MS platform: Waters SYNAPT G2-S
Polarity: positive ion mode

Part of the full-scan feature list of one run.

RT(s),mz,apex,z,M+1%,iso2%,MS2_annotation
37,130.087,5.2e3,-,-,-,
42,138.056,9.8e5,-,-,-,
42,114.067,1.9e5,-,-,-,
42,160.097,1.7e5,-,-,-,
42,141.066,4.1e4,-,-,-,
42,118.087,1.6e4,-,-,-,
42,332.096,1.9e3,-,-,-,
46,144.103,1.7e6,1,6,-,
46,212.103,3.7e4,-,-,-,C9H14N3O3+
46,180.895,1.1e4,-,-,-,
46,124.087,9.7e3,-,-,-,
46,164.921,8.7e3,-,-,-,
46,110.061,4.7e3,-,-,-,
46,171.077,3.3e3,-,-,-,
46,102.056,3.2e3,-,-,-,
46,156.077,3.1e3,-,-,-,
46,351.029,1.5e3,-,-,-,
51,215.017,1.1e5,1,6,-,
51,153.066,4.9e4,-,-,-,
51,211.071,3.2e4,-,-,-,
51,144.066,2.6e4,-,-,-,
51,146.082,1.3e4,-,-,-,
51,137.046,1.3e4,-,-,-,
51,182.081,1.1e4,-,-,-,
51,136.076,1.1e4,-,-,-,
51,130.051,1.0e4,-,-,-,
51,220.119,1.0e4,-,-,-,
51,136.040,9.3e3,-,-,-,
51,142.087,7.5e3,-,-,-,
51,124.076,5.3e3,-,-,-,
51,165.066,5.3e3,-,-,-,
51,112.040,4.9e3,-,-,-,
51,128.071,4.5e3,-,-,-,
51,217.130,4.1e3,-,-,-,
51,122.025,4.1e3,-,-,-,
51,116.071,4.1e3,-,-,-,
51,230.991,3.7e3,-,-,-,
51,154.050,3.7e3,-,-,-,
51,269.074,3.7e3,-,-,-,
51,100.076,3.6e3,-,-,-,
51,160.134,3.5e3,-,-,-,
51,152.071,3.4e3,-,-,-,
51,169.061,3.0e3,-,-,-,
51,231.098,2.9e3,-,-,-,
51,125.071,2.8e3,-,-,-,
51,217.155,2.6e3,-,-,-,
51,252.973,2.5e3,-,-,-,
51,228.086,2.2e3,-,-,-,
51,423.147,2.2e3,-,-,-,
51,196.060,2.0e3,-,-,-,
51,112.051,2.0e3,-,-,-,
51,114.056,2.0e3,-,-,-,
51,158.093,1.6e3,-,-,-,
54,110.036,1.3e4,-,-,-,
54,340.103,4.8e3,-,-,-,
54,142.939,2.3e3,-,-,-,
59,393.983,1.3e4,1,17,-,
59,201.956,1.3e4,1,7,-,
59,236.998,1.0e4,-,-,-,
59,423.009,6.3e3,-,-,-,
59,152.033,4.4e3,-,-,-,
59,415.964,3.2e3,-,-,-,
59,437.972,2.9e3,-,-,-,
59,520.976,2.1e3,-,-,-,
59,132.988,2.1e3,-,-,-,
59,247.108,1.9e3,-,-,-,
62,367.150,1.3e4,1,22,-,
62,404.998,1.8e3,-,-,-,
66,146.082,1.5e4,-,-,-,
66,139.003,4.9e3,-,-,-,
66,199.108,3.8e3,1,13,-,
66,136.932,2.5e3,-,-,-,
66,197.006,1.6e3,-,-,-,
66,157.014,1.5e3,-,-,-,
70,241.155,1.4e4,-,-,-,
70,122.097,5.9e3,-,-,-,
70,344.059,5.8e3,-,-,-,
70,160.109,5.3e3,-,-,-,
70,247.129,4.1e3,-,-,-,
70,290.160,2.8e3,-,-,-,
70,245.064,2.6e3,-,-,-,
70,123.044,2.5e3,-,-,-,
70,199.022,2.2e3,-,-,-,
70,180.102,1.8e3,-,-,-,
70,181.098,1.7e3,-,-,-,
74,231.084,1.2e4,1,8,-,
74,216.033,6.9e3,-,-,-,
74,262.038,6.8e3,-,-,-,
74,185.067,4.9e3,-,-,-,
74,157.073,3.1e3,-,-,-,
74,204.064,3.0e3,-,-,-,
74,252.073,1.9e3,-,-,-,
74,384.114,1.6e3,-,-,-,
79,245.161,4.5e3,-,-,-,
82,136.040,4.3e3,-,-,-,
82,136.062,2.1e3,-,-,-,
87,153.067,4.5e4,1,8,-,
87,174.125,2.0e4,-,-,-,
87,173.079,7.1e3,-,-,-,
87,326.087,6.2e3,-,-,-,
87,187.059,3.5e3,-,-,-,
90,166.085,9.3e3,-,-,-,
90,144.066,6.7e3,-,-,-,
90,168.064,3.4e3,-,-,-,
90,218.081,3.0e3,-,-,-,
90,166.051,1.8e3,-,-,-,
93,276.144,1.2e4,-,-,-,
93,343.064,7.4e3,-,-,-,
93,239.101,5.7e3,-,-,-,
93,182.068,5.7e3,-,-,-,
93,257.114,3.6e3,-,-,-,
93,181.050,3.4e3,-,-,-,
93,251.137,2.7e3,-,-,-,
93,195.913,2.1e3,-,-,-,
93,279.094,1.6e3,-,-,-,
93,112.076,1.5e3,-,-,-,
98,203.082,5.8e3,-,-,-,
98,407.115,5.1e3,-,-,-,
98,175.087,3.8e3,-,-,-,
98,139.051,2.9e3,-,-,-,
98,140.070,2.4e3,-,-,-,
98,155.083,1.7e3,-,-,-,
98,159.065,1.5e3,-,-,-,
98,122.025,1.5e3,-,-,-,
102,183.052,1.2e5,-,-,-,
102,180.089,2.1e4,-,-,-,
102,154.051,1.7e4,-,-,-,
102,155.057,9.0e3,-,-,-,
102,150.092,4.3e3,-,-,-,
102,334.113,2.6e3,-,-,-,
102,312.131,1.9e3,-,-,-,
106,167.057,7.7e5,-,-,-,
106,152.033,7.9e3,-,-,-,
106,262.165,7.8e3,-,-,-,
106,227.103,7.1e3,-,-,-,
106,346.222,6.5e3,-,-,-,
106,169.062,5.0e3,-,-,-,
106,165.066,4.3e3,-,-,-,
106,242.046,4.0e3,-,-,-,
106,210.076,2.2e3,-,-,-,
110,120.082,4.3e4,-,-,-,
110,340.103,1.5e4,-,-,-,
110,181.097,1.1e4,-,-,-,
110,319.137,1.1e4,-,-,-,
110,118.087,8.3e3,-,-,-,
110,253.117,8.3e3,-,-,-,
110,256.118,8.0e3,-,-,-,
110,231.085,6.6e3,-,-,-,
110,103.055,5.7e3,-,-,-,
110,325.054,5.7e3,-,-,-,
110,169.098,5.6e3,-,-,-,
110,353.085,4.8e3,-,-,-,
110,211.108,4.6e3,-,-,-,
110,247.108,4.5e3,-,-,-,
110,163.087,4.2e3,-,-,-,
110,138.092,3.3e3,-,-,-,
110,221.092,3.2e3,-,-,-,
110,230.081,2.4e3,-,-,-,
110,178.123,2.2e3,-,-,-,
110,180.102,2.2e3,-,-,-,
110,201.074,2.1e3,-,-,-,
110,288.124,2.1e3,-,-,-,
110,253.069,2.1e3,-,-,-,
110,212.092,1.7e3,-,-,-,
115,197.067,2.2e5,-,-,-,1;7-dimethyluric acid; C7H8N4O3 [M+H]+
115,302.160,5.7e4,-,-,-,
115,148.113,1.7e4,-,-,-,
115,140.046,1.5e4,-,-,-,
115,303.096,1.4e4,-,-,-,
115,129.055,8.7e3,-,-,-,
115,279.134,8.3e3,-,-,-,
115,170.080,7.5e3,-,-,-,
115,217.105,6.7e3,-,-,-,
115,184.097,6.4e3,-,-,-,
115,248.094,5.9e3,-,-,-,
115,255.084,5.0e3,-,-,-,
115,192.102,4.7e3,-,-,-,
115,237.124,4.3e3,-,-,-,
115,238.107,3.9e3,-,-,-,
115,194.118,3.2e3,-,-,-,
115,234.076,3.1e3,-,-,-,
115,240.123,3.1e3,-,-,-,
115,164.107,3.0e3,-,-,-,
115,222.076,3.0e3,-,-,-,
115,219.113,3.0e3,-,-,-,
115,224.092,3.0e3,-,-,-,
115,218.081,2.9e3,-,-,-,
115,220.097,2.8e3,-,-,-,
115,150.056,2.6e3,-,-,-,
115,192.066,2.5e3,-,-,-,
115,107.049,2.5e3,-,-,-,
115,213.074,2.4e3,-,-,-,
115,163.062,2.3e3,-,-,-,
115,381.079,2.2e3,-,-,-,
115,236.091,2.2e3,-,-,-,
115,178.087,2.0e3,-,-,-,
115,274.092,1.9e3,-,-,-,
115,241.069,1.7e3,-,-,-,
115,124.076,1.6e3,-,-,-,
115,286.073,1.5e3,-,-,-,
115,222.113,1.5e3,-,-,-,
118,181.073,1.3e6,1,7,-,C7H9N4O2+
118,207.111,9.2e4,-,-,-,
118,302.196,2.0e4,-,-,-,
118,201.124,1.7e4,-,-,-,
118,275.111,1.1e4,-,-,-,
118,126.092,1.1e4,-,-,-,
118,195.113,9.8e3,-,-,-,
118,130.051,8.8e3,-,-,-,
118,132.045,8.4e3,-,-,-,
118,314.160,6.6e3,-,-,-,
118,171.064,5.5e3,-,-,-,
118,174.092,5.4e3,-,-,-,
118,178.051,4.9e3,-,-,-,
118,307.127,4.8e3,-,-,-,
118,269.111,4.4e3,-,-,-,
118,248.131,4.2e3,-,-,-,
118,283.128,4.0e3,-,-,-,
118,369.081,3.9e3,-,-,-,
118,367.099,3.6e3,-,-,-,
118,229.119,3.6e3,-,-,-,
118,267.133,3.5e3,-,-,-,
118,255.134,3.1e3,-,-,-,
118,116.071,3.1e3,-,-,-,
118,250.110,2.8e3,-,-,-,
118,264.086,2.5e3,-,-,-,
118,156.078,2.3e3,-,-,-,
118,224.129,2.1e3,-,-,-,
118,151.076,2.1e3,-,-,-,
118,439.122,1.7e3,-,-,-,
118,154.087,1.7e3,-,-,-,
118,249.123,1.6e3,-,-,-,
118,199.096,1.5e3,-,-,-,
118,413.107,1.5e3,-,-,-,
122,188.071,4.5e5,-,-,-,
122,146.061,2.0e5,-,-,-,
122,151.039,7.9e4,-,-,-,
122,144.081,6.6e4,-,-,-,
122,118.066,6.1e4,-,-,-,
122,385.147,5.9e4,1,18,-,
122,399.126,5.0e4,1,17,-,
122,121.029,4.8e4,-,-,-,
122,290.160,4.2e4,-,-,-,
122,344.207,1.6e4,-,-,-,
122,134.061,1.0e4,-,-,-,
122,123.045,8.5e3,-,-,-,
122,197.092,8.3e3,-,-,-,
122,213.124,7.5e3,-,-,-,
122,209.129,7.5e3,-,-,-,
122,223.095,6.7e3,-,-,-,
122,196.061,6.7e3,-,-,-,
122,164.071,6.1e3,-,-,-,
122,137.060,5.4e3,-,-,-,
122,139.040,5.4e3,-,-,-,
122,245.100,5.3e3,-,-,-,
122,167.070,4.4e3,-,-,-,
122,277.117,4.4e3,-,-,-,
122,160.076,4.1e3,-,-,-,
122,281.149,4.0e3,-,-,-,
122,190.087,3.9e3,-,-,-,
122,209.115,3.8e3,-,-,-,
122,198.112,3.6e3,-,-,-,
122,269.150,2.9e3,-,-,-,
122,223.059,2.9e3,-,-,-,
122,117.071,2.9e3,-,-,-,
122,163.040,2.8e3,-,-,-,
122,326.160,2.8e3,-,-,-,
122,173.056,2.4e3,-,-,-,
122,258.077,2.4e3,-,-,-,
122,165.092,2.1e3,-,-,-,
122,145.064,2.0e3,-,-,-,
122,183.113,2.0e3,-,-,-,
122,437.106,1.8e3,-,-,-,
122,177.103,1.6e3,-,-,-,
122,304.118,1.5e3,-,-,-,
122,236.128,1.4e3,-,-,-,
127,185.081,2.4e4,-,-,-,
127,309.142,2.3e4,-,-,-,
127,211.058,1.9e4,-,-,-,
127,147.045,1.6e4,-,-,-,
127,190.051,1.4e4,-,-,-,
127,252.123,9.9e3,-,-,-,
127,395.094,9.6e3,1,13,-,
127,162.056,9.4e3,-,-,-,
127,304.049,8.9e3,-,-,-,
127,235.108,8.1e3,-,-,-,
127,165.055,7.8e3,-,-,-,
127,127.040,7.5e3,-,-,-,
127,206.118,7.1e3,-,-,-,
127,153.055,6.9e3,-,-,-,
127,286.038,5.7e3,-,-,-,
127,439.157,4.8e3,-,-,-,
127,237.074,4.7e3,-,-,-,
127,125.060,3.5e3,-,-,-,
127,194.081,3.5e3,-,-,-,
127,411.125,3.3e3,-,-,-,
127,271.116,3.3e3,-,-,-,
127,210.113,3.2e3,-,-,-,
127,425.142,3.0e3,-,-,-,
127,403.157,2.9e3,-,-,-,
127,204.066,2.9e3,-,-,-,
127,176.071,2.7e3,-,-,-,
127,208.097,2.6e3,-,-,-,
127,327.141,2.6e3,-,-,-,
127,295.165,2.1e3,-,-,-,
127,441.172,1.9e3,-,-,-,
130,197.129,1.9e4,-,-,-,
130,317.121,6.9e3,-,-,-,
130,239.090,6.7e3,-,-,-,
130,227.140,4.5e3,-,-,-,
130,195.064,4.1e3,-,-,-,
130,263.139,4.0e3,-,-,-,
130,193.049,3.5e3,-,-,-,
130,252.085,3.1e3,-,-,-,
130,427.157,2.9e3,-,-,-,
130,219.064,2.4e3,-,-,-,
130,206.081,2.3e3,-,-,-,
130,211.095,2.3e3,-,-,-,
130,285.130,1.7e3,-,-,-,
135,377.145,7.3e4,-,-,-,C17H21N4O6+
135,255.103,2.0e4,-,-,-,
135,381.115,1.2e4,-,-,-,
135,393.079,8.5e3,-,-,-,
135,429.209,5.3e3,-,-,-,
135,225.124,4.1e3,-,-,-,
135,217.098,3.4e3,-,-,-,
135,227.126,2.9e3,-,-,-,
135,423.126,2.9e3,-,-,-,
135,179.070,2.7e3,-,-,-,
135,235.059,2.6e3,-,-,-,
135,225.074,2.5e3,-,-,-,
135,119.050,2.3e3,-,-,-,
135,325.127,2.1e3,-,-,-,
135,311.146,2.0e3,-,-,-,
135,265.141,1.9e3,-,-,-,
135,163.076,1.9e3,-,-,-,
135,409.109,1.5e3,-,-,-,
135,313.125,1.5e3,-,-,-,
135,214.087,1.4e3,-,-,-,
138,265.116,1.5e5,-,-,-,
138,243.134,7.4e4,1,12,-,
138,330.191,2.9e4,-,-,-,
138,383.131,1.8e4,1,19,-,
138,226.108,1.4e4,-,-,-,
138,401.141,1.2e4,-,-,-,
138,207.066,1.2e4,-,-,-,
138,340.175,1.1e4,-,-,-,
138,263.103,9.8e3,-,-,-,
138,207.101,4.2e3,-,-,-,
138,158.061,3.1e3,-,-,-,
138,119.087,2.0e3,-,-,-,
138,215.125,1.6e3,-,-,-,
143,287.100,4.2e5,-,-,-,
143,118.066,4.2e5,-,-,-,
143,202.048,2.8e5,-,-,-,
143,177.055,3.8e4,1,10,-,
143,130.050,3.6e4,1,8,-,
143,123.045,2.9e4,-,-,-,
143,274.069,2.3e4,-,-,-,
143,145.029,2.0e4,-,-,-,
143,164.071,1.8e4,-,-,-,
143,180.066,1.1e4,-,-,-,
143,186.054,1.0e4,-,-,-,
143,397.110,8.5e3,-,-,-,
143,152.071,8.3e3,-,-,-,
143,248.091,8.3e3,-,-,-,
143,309.083,7.9e3,-,-,-,
143,283.115,7.7e3,-,-,-,
143,241.105,7.5e3,-,-,-,
143,136.076,6.1e3,-,-,-,
143,353.083,5.7e3,-,-,-,
143,129.067,5.6e3,-,-,-,
143,247.108,5.0e3,-,-,-,
143,117.034,4.9e3,-,-,-,
143,147.078,4.4e3,-,-,-,
143,350.085,3.7e3,-,-,-,
143,149.060,3.3e3,-,-,-,
143,293.100,3.0e3,-,-,-,
143,263.089,2.4e3,-,-,-,
147,221.079,5.8e3,-,-,-,
147,196.095,5.5e3,-,-,-,
147,229.105,5.5e3,-,-,-,
147,267.121,4.2e3,-,-,-,
147,105.070,4.0e3,-,-,-,
147,425.178,3.4e3,-,-,-,
147,232.096,2.7e3,-,-,-,
147,167.107,2.2e3,-,-,-,
147,395.132,1.8e3,-,-,-,
150,146.061,9.8e3,-,-,-,
150,326.196,2.7e3,-,-,-,
150,174.054,1.8e3,-,-,-,
155,302.196,2.3e4,-,-,-,
155,162.056,8.4e3,-,-,-,
155,199.022,5.8e3,-,-,-,
155,427.193,2.5e3,-,-,-,
155,273.095,2.2e3,-,-,-,
155,269.136,1.7e3,-,-,-,
155,161.060,1.5e3,-,-,-,
159,225.110,9.9e4,-,-,-,
159,135.045,2.1e4,-,-,-,
